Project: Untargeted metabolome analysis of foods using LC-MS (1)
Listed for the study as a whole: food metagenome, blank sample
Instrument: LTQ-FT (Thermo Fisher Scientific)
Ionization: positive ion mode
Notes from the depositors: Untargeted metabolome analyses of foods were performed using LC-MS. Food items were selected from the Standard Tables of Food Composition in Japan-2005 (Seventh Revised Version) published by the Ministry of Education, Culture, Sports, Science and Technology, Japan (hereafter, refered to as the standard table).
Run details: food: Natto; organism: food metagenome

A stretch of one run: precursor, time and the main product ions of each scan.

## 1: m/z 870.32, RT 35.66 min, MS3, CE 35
840.566	999
852.403	591
533.507	521
799.336	435
581.315	293
620.451	251
528.387	188
810.251	178
763.959	157
255.228	116
375.217	107
571.251	85

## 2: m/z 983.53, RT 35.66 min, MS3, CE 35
966.867	999
965.583	968
641.625	517
722.487	393
851.977	389
399.305	373
663.737	342
715.680	315
767.675	310
695.252	255
953.880	247
774.574	235
854.760	230
664.370	221
757.367	197
451.359	196
935.820	179
939.849	165
387.749	156
834.616	138
833.341	120
593.100	112

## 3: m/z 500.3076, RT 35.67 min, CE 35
217.074	999
316.175	152
482.349	65
381.314	29
199.112	28

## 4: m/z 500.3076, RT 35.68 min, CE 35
217.107	999
218.094	170
316.149	142
482.300	56
317.309	49
483.355	43
381.304	34
199.044	27
284.150	22

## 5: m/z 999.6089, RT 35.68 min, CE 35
869.465	999
970.553	492
851.465	266
982.428	263
983.588	260
870.598	128
504.698	125
386.304	116
532.474	106
990.965	103
971.645	96
509.176	69
958.691	69
966.978	67
663.434	63
623.136	60
646.814	59
965.551	54
549.859	53
940.379	50
762.936	50
839.519	46

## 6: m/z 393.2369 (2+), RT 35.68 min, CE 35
294.205	999
587.485	300
226.996	104
228.099	97
212.085	84
211.114	73
198.984	72
261.142	57
375.096	46
182.960	34
475.306	29
383.672	28
296.132	26
170.970	21

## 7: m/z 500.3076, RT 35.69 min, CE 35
217.070	999
218.103	632
219.073	237
484.229	147
317.335	117
483.150	86
316.307	75
318.321	72
492.960	70
382.215	32
285.228	22
485.376	22
397.321	21
384.971	20

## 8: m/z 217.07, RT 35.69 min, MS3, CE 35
199.088	999
69.930	679
115.959	64
170.981	38
130.063	25

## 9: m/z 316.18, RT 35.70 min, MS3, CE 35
298.275	999
196.993	625
217.166	485
169.017	133
119.989	78
229.031	63
175.882	40
199.037	30
215.296	23

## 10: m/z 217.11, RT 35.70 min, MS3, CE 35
199.095	999
69.888	536
115.949	110
171.136	50

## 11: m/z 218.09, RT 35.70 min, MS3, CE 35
200.042	999
69.975	226
71.052	129
117.024	122
116.003	22

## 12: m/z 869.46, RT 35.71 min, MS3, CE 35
790.219	999
817.239	549
852.646	492
376.131	392
809.409	373
783.457	352
839.595	293
800.292	283
753.436	273
405.283	234
851.867	142
426.672	133

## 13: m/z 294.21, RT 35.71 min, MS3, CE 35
220.637	999
245.723	480
264.639	128
285.497	58
211.672	32
284.306	30
221.239	23

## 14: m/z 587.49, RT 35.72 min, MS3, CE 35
422.299	999
570.483	416
380.329	406
440.436	274
569.596	260
542.453	66
404.430	38
500.504	34
523.348	32
545.476	30
393.355	29
325.510	27
405.427	26
528.496	23
490.693	22
341.331	21
276.359	21
176.925	21

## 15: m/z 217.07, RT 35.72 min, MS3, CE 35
199.201	999
103.860	354

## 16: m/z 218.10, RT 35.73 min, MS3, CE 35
200.085	999
71.012	229
69.949	201
214.619	64
117.126	51

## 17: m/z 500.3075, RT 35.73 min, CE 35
217.041	999
316.168	165
482.263	98
381.365	34
198.970	26
284.089	21

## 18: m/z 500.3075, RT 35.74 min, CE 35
217.089	999
218.060	163
316.201	137
482.324	77
483.313	57
317.205	44
199.117	30
381.213	26

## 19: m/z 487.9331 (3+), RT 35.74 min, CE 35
426.772	999
639.637	744
399.286	82
470.235	38
185.017	26
371.330	21
427.638	20

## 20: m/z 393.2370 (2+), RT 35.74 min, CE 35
294.193	999
587.409	295
199.044	64
228.012	54
212.140	45
211.036	40
226.999	40
278.129	30
261.073	25

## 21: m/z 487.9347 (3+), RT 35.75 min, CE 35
426.683	999
639.527	802
399.288	112
470.288	61
371.242	42
357.310	29
185.088	22
246.058	20

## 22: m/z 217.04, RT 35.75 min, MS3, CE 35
199.074	999
69.943	628
115.973	86
129.889	51
171.164	25

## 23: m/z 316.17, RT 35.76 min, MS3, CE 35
298.204	999
217.093	699
197.028	480
169.102	116
229.175	97
119.837	49
125.888	25

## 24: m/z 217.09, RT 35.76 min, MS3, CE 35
199.086	999
69.975	559
171.228	61
115.936	56
119.906	23

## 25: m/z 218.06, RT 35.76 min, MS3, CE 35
200.103	999
69.924	347
70.897	296
117.027	71
199.035	57
174.286	57
172.004	40
181.576	36
129.707	36

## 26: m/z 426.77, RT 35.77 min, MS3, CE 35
411.502	999
420.590	883
415.077	369
371.876	350
377.692	304
196.930	301
253.091	230
169.055	200
165.932	179
311.185	173
197.953	95
365.751	91
243.193	85
226.175	76
399.765	76
397.345	70
405.177	56
206.995	54
362.417	54
405.954	52
255.013	48
220.209	46

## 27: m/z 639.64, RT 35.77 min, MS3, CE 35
630.711	999
541.412	927
513.383	920
557.012	568
595.889	387
566.190	328
596.542	301
622.206	286
439.430	282
548.094	258
311.200	255
532.752	231
514.003	216
226.078	188
422.498	167
505.080	160
539.529	157
440.439	155
484.720	131
243.150	125
631.424	116
587.411	108

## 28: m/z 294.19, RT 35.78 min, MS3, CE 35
220.663	999
245.802	865
264.737	102
195.201	41
211.496	26
285.253	24

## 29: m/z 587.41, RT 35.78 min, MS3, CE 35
422.336	999
570.435	710
440.358	473
380.242	473
569.397	289
393.090	72
542.715	53
545.437	46
509.408	44
361.211	39
243.089	39
423.446	31
266.172	28
439.020	28
490.836	26
322.612	26
307.955	26
377.243	24

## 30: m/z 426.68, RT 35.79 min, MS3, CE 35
377.674	999
411.460	988
420.539	810
371.669	575
197.089	241
405.459	212
359.631	198
169.090	196
166.091	163
342.628	159
226.159	158
243.014	155
324.008	122
220.232	113
337.901	111
211.665	104
366.507	101
347.030	92
390.254	86
353.955	82
401.819	82
306.378	78

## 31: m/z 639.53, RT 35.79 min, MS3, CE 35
541.347	999
630.678	971
596.194	883
513.505	464
226.102	272
556.847	244
621.906	243
439.406	229
566.021	225
548.257	224
352.332	138
311.157	134
609.293	133
542.003	131
587.198	100
532.777	94
590.971	92
582.464	87
243.217	84
557.487	80
450.047	72
516.165	70

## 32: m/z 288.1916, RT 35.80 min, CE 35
156.877	999
129.028	155
270.033	95
131.946	76
243.147	39

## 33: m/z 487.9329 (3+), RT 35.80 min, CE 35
426.673	999
639.466	728
399.176	52
470.248	35
357.247	26
185.047	23
371.314	20

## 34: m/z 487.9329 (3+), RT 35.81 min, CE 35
426.748	999
639.637	720
399.222	29
470.311	24
184.949	24

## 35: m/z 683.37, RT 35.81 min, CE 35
454.257	999
568.316	900
551.325	415
550.459	341
436.257	198
666.430	109
426.308	99
358.231	73
337.127	71
539.389	57
409.313	47
355.212	47
665.334	41
523.300	31
607.364	30
644.659	27
533.370	25
381.336	24
540.447	22
506.418	21

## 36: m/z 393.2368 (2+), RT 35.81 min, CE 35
294.285	999
587.480	304
199.080	67
227.017	58
210.991	47
228.069	46
212.040	36
171.089	22

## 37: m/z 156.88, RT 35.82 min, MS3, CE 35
128.943	999
72.008	45

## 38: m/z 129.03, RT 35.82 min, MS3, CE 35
71.916	999
100.988	45

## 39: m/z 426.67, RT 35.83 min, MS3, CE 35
411.357	999
420.582	612
166.000	365
371.789	357
377.699	322
197.127	268
169.066	196
311.315	172
253.153	136
367.942	115
206.942	110
412.019	104
405.391	102
226.375	90
268.669	81
243.134	77
342.709	75
365.978	73
225.348	71
235.252	60
399.868	49
305.633	43

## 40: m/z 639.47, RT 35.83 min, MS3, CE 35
630.586	999
541.367	714
439.356	687
595.961	607
513.443	545
590.923	266
557.004	257
542.080	209
548.026	186
197.086	165
243.145	161
533.443	154
532.548	147
587.785	135
565.929	134
631.371	120
616.781	110
311.314	109
484.636	109
622.193	102
403.853	97
225.054	84

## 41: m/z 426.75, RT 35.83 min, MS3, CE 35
420.602	999
411.454	875
377.733	456
371.777	307
197.043	195
415.036	193
405.319	172
169.124	143
342.862	126
243.164	114
165.853	91
253.035	84
365.673	81
350.456	78
226.081	71
409.046	62
415.709	52
352.282	41
405.927	40
197.977	40
397.585	40
346.712	40

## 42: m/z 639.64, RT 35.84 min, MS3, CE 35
630.825	999
541.586	938
596.031	803
557.061	708
439.361	496
513.420	457
566.109	367
243.091	357
311.369	331
226.041	280
622.159	255
631.486	226
532.963	224
548.193	189
422.299	169
449.272	165
591.217	154
587.466	145
325.400	90
533.712	88
484.369	78
312.193	69

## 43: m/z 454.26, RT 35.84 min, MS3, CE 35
436.253	999
426.302	544
337.159	403
409.352	285
355.188	255
224.039	71
381.300	50
310.253	31
357.314	31
408.214	29
418.940	25
391.332	24
211.032	21

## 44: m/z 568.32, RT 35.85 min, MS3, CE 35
551.360	999
550.369	991
454.283	181
436.325	133
533.437	112
540.444	94
523.418	81
337.061	47
452.319	38
464.342	31
385.230	30
506.190	28
505.565	24
532.659	21

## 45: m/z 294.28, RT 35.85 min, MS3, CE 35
245.747	999
220.706	983
285.186	284
264.770	67
125.882	42
214.923	40
211.662	29
266.414	26

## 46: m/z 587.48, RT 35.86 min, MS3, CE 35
422.283	999
569.432	604
380.138	513
570.598	141
405.413	124
404.127	109
423.249	70
361.307	59
525.047	59
381.258	45
549.063	45
440.552	30

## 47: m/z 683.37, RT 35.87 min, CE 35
454.270	999
568.299	872
551.265	495
550.326	328
436.236	168
666.457	98
426.364	88
337.090	78
355.208	55
539.418	54
409.256	53
358.163	53
665.505	45
533.332	33
381.359	26

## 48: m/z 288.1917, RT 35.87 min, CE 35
156.903	999
128.935	163
131.969	145
243.215	110
270.085	107
189.071	37
225.165	32

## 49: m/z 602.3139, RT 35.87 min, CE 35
584.414	999
454.070	940
471.345	546
426.277	518
585.317	154
355.045	137
567.387	136
325.083	44
372.306	35
436.219	34
343.237	28
572.331	27
566.626	27
345.250	27
443.305	27
315.196	22
583.156	20

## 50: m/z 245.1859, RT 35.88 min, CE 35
85.869	999
199.060	464
227.134	368
132.011	130

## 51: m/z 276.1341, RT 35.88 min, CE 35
205.100	999
258.123	214
230.086	70
188.090	39

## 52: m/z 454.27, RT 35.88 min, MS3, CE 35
436.250	999
426.290	516
337.137	450
355.113	268
409.314	257
408.242	68
224.083	58
357.182	46
369.124	25
211.072	25

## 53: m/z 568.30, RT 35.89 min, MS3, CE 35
551.415	999
550.309	765
533.299	125
454.313	100
523.428	93
436.348	67
540.482	41
452.321	40
367.188	33
355.052	31
337.083	29
522.618	26
506.504	25
505.705	22

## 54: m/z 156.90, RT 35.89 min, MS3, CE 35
129.039	999
71.924	136

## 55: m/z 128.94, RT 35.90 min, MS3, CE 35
71.921	999
85.297	114
101.054	47
100.421	21

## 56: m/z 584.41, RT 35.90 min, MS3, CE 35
453.315	999
425.356	417
471.270	285
566.385	257
354.236	144
240.004	83
567.378	42
538.596	33
297.374	26
212.083	25
454.092	20

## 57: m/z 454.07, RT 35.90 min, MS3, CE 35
426.232	999
355.135	105
436.219	30
408.100	30
325.025	21

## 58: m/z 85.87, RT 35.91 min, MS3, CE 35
68.827	999

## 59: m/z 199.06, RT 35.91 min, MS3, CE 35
86.013	999
170.818	75
112.679	49
69.089	49
119.061	21

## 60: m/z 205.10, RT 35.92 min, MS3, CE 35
188.002	999
